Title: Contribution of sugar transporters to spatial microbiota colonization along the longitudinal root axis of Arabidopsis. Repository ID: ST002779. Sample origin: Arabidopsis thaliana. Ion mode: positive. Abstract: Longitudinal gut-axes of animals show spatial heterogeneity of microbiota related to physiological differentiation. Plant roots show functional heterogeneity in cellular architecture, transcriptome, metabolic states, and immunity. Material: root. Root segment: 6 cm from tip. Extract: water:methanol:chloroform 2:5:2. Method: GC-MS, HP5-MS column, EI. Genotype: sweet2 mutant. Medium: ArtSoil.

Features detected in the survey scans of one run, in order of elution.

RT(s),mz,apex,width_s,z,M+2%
398,146.1,3.5e3,10,-,-
398,95.0,3.3e3,2,-,-
398,61.0,3.1e3,2,-,-
398,86.0,3.0e3,2,-,-
398,112.1,2.9e3,1,-,-
398,98.1,2.8e3,1,-,-
398,161.0,1.9e3,1,-,-
399,84.1,1.1e4,1,-,-
399,99.1,3.8e3,2,-,-
400,136.0,3.6e3,2,-,-
401,105.0,8.4e3,2,-,-
401,151.0,8.2e3,1,-,-
401,152.0,3.8e3,1,-,-
401,274.0,2.6e3,1,1,-
401,199.0,2.1e3,2,-,-
401,89.0,3.6e3,2,-,-
401,61.0,3.3e3,2,-,-
401,91.0,2.8e3,2,-,-
401,83.0,2.7e3,2,-,-
401,111.0,2.6e3,1,-,-
401,87.9,1.6e3,3,-,-
401,112.1,3.8e3,1,-,-
402,218.1,2.3e3,2,1,-
402,71.1,1.2e4,2,-,-
402,85.1,7.0e3,2,-,-
402,70.1,5.5e3,3,-,-
402,190.0,4.8e3,1,-,-
402,84.1,3.7e3,2,-,-
402,100.0,3.4e3,2,-,-
402,128.0,1.8e3,2,-,-
402,114.0,1.5e3,2,-,-
402,101.0,1.3e3,6,-,-
402,113.0,2.7e3,2,-,-
402,98.0,2.4e3,3,-,-
402,99.0,1.8e3,2,-,-
402,94.0,1.5e3,1,-,-
403,204.1,3.6e3,1,1,-
407,85.0,3.3e3,2,-,-
407,71.1,4.8e3,2,-,-
408,155.0,2.5e3,1,1,-
410,214.0,1.5e3,2,-,-
410,183.1,1.4e3,1,-,-
412,146.0,2.3e3,11,-,-
412,151.0,2.6e3,1,-,-
412,208.9,2.3e3,1,1,30
412,192.9,1.4e3,2,1,-
412,332.1,7.8e3,2,1,16
412,105.0,7.7e3,2,-,-
412,278.1,7.1e3,1,1,19
412,221.0,6.4e3,2,1,19
412,110.0,6.0e3,3,-,-
412,205.0,4.9e3,2,-,-
412,88.0,4.7e3,2,-,-
412,206.0,1.4e3,1,-,-
413,103.0,4.3e3,2,-,-
413,204.0,1.5e3,1,-,-
413,176.0,1.5e3,2,-,-
413,185.0,1.3e3,2,-,-
413,71.1,4.3e3,2,-,-
413,86.0,2.3e3,3,-,-
413,123.1,9.5e3,2,-,-
413,94.0,8.7e3,2,-,-
413,107.0,8.0e3,2,-,-
413,80.0,8.0e3,2,-,-
413,141.1,7.9e3,2,-,-
413,112.0,5.0e3,2,-,-
413,140.1,3.5e3,2,-,-
413,121.0,3.4e3,2,-,-
413,114.0,3.3e3,2,-,-
413,91.0,3.0e3,3,-,-
413,109.0,2.8e3,2,-,-
413,65.0,2.5e3,2,-,-
413,113.0,2.5e3,2,-,-
414,67.0,1.2e4,2,-,-
414,81.0,1.1e4,2,-,-
414,138.1,1.1e4,1,-,-
414,95.1,9.7e3,2,-,-
414,68.1,6.8e3,2,-,-
414,111.0,6.4e3,2,-,-
414,93.0,5.6e3,2,-,-
414,70.1,4.4e3,2,-,-
414,108.0,4.1e3,2,-,-
414,101.0,3.8e3,2,-,-
414,100.0,2.2e3,2,-,-
414,168.0,1.7e3,1,-,-
414,136.0,1.5e3,2,-,-
415,325.1,8.4e3,1,1,21
415,191.0,2.3e3,2,-,-
415,265.0,3.3e3,2,1,-
415,192.9,2.1e3,2,-,-
415,249.0,2.0e3,2,1,-
416,110.0,6.5e3,2,-,-
416,129.0,4.6e3,1,-,-
417,65.0,2.4e3,2,-,-
417,67.0,1.1e4,2,-,-
417,138.1,1.0e4,2,-,-
417,141.1,9.7e3,1,-,-
417,95.0,9.5e3,2,-,-
417,123.1,8.6e3,2,-,-
417,80.0,8.3e3,2,-,-
417,94.1,8.2e3,2,-,-
417,112.1,6.2e3,2,-,-
417,111.1,5.6e3,1,-,-
417,93.0,5.3e3,2,-,-
417,105.0,3.9e3,2,-,-
417,121.1,3.8e3,2,-,-
417,140.1,3.8e3,2,-,-
417,101.0,3.7e3,2,-,-
417,91.0,3.1e3,2,-,-
417,136.0,1.7e3,3,-,-
418,122.1,1.0e4,1,-,-
418,108.0,4.2e3,2,-,-
418,168.0,1.7e3,3,-,-
419,132.0,2.7e3,3,-,-
419,115.0,3.3e3,3,-,-
419,251.1,1.1e4,2,1,-
420,113.1,1.0e4,2,-,-
420,182.0,2.7e3,2,-,-
420,100.0,2.6e3,5,-,-
420,99.0,3.4e3,3,-,-
420,196.0,1.9e3,1,-,-
420,144.0,1.7e3,2,-,-
420,210.0,1.0e4,2,-,-
420,171.1,9.5e3,2,-,-
420,68.0,8.8e3,2,-,-
420,143.1,6.0e3,2,-,-
420,109.0,5.0e3,2,-,-
420,114.0,4.4e3,2,-,-
420,70.0,4.2e3,4,-,-
420,195.0,2.8e3,2,-,-
420,119.9,2.7e3,2,-,-
420,161.0,2.2e3,2,-,-
420,167.0,2.0e3,2,-,-
420,103.9,1.4e3,3,-,-
420,196.9,1.3e3,2,1,-
420,212.1,6.8e3,2,1,-
420,220.0,4.3e3,1,-,-
420,156.0,3.4e3,2,-,-
420,102.0,2.7e3,2,-,-
420,63.0,2.5e3,3,-,-
420,206.0,1.9e3,2,-,-
420,158.0,1.7e3,1,-,-
420,115.9,1.6e3,3,-,-
420,128.0,1.4e3,5,-,-
420,119.0,1.4e3,3,-,-
421,190.0,4.0e3,1,-,-
421,219.0,2.1e3,1,-,-
421,175.0,1.8e3,2,-,-
421,145.0,5.2e3,1,-,-
421,204.0,1.5e3,2,-,-
422,173.0,5.8e3,1,1,-
422,146.1,3.6e3,4,-,-
422,129.0,1.5e3,3,-,-
423,225.0,9.6e3,1,-,-
423,110.0,9.3e3,2,-,-
423,125.0,7.6e3,1,-,-
423,221.0,6.3e3,1,1,19
423,205.0,5.9e3,2,1,-
423,169.0,4.7e3,1,-,-
423,95.0,3.4e3,2,-,-
423,162.0,3.3e3,2,-,-
423,209.0,1.6e3,2,-,-
423,150.9,1.5e3,1,-,-
423,227.0,1.9e3,2,1,-
423,332.0,1.9e3,2,-,-
424,340.9,2.1e3,2,1,-
425,121.9,3.0e3,1,-,-
425,150.0,8.1e3,2,-,-
425,135.9,2.9e3,2,-,-
425,92.0,1.8e3,2,-,-
428,199.1,2.8e3,2,1,-
428,114.0,9.6e3,1,-,-
428,151.0,8.4e3,2,-,-
428,173.0,2.4e3,2,-,-
428,85.0,1.2e4,2,-,-
428,113.0,9.4e3,1,-,-
428,189.1,8.9e3,2,-,-
428,143.0,6.5e3,2,-,-
428,129.0,5.3e3,2,-,-
428,137.0,2.5e3,2,1,-
428,128.0,2.4e3,2,-,-
429,233.1,2.0e3,1,-,-
429,177.0,7.1e3,2,1,-
429,281.0,4.5e3,2,1,24
429,251.0,5.9e3,1,1,-
429,339.0,5.9e3,1,1,25
429,249.0,4.9e3,1,1,-
429,323.0,4.6e3,2,1,-
429,193.0,3.1e3,3,-,-
429,178.9,2.4e3,2,-,-
429,265.0,2.3e3,2,-,-
429,125.0,2.1e3,2,-,-
429,325.0,2.0e3,1,1,29
429,170.0,1.9e3,2,-,-
430,154.0,4.9e3,2,-,-
430,252.9,2.2e3,2,1,15
430,81.0,1.2e4,2,-,-
430,109.0,1.8e3,2,-,-
430,82.0,1.6e3,2,-,-
430,258.0,1.4e3,1,-,-
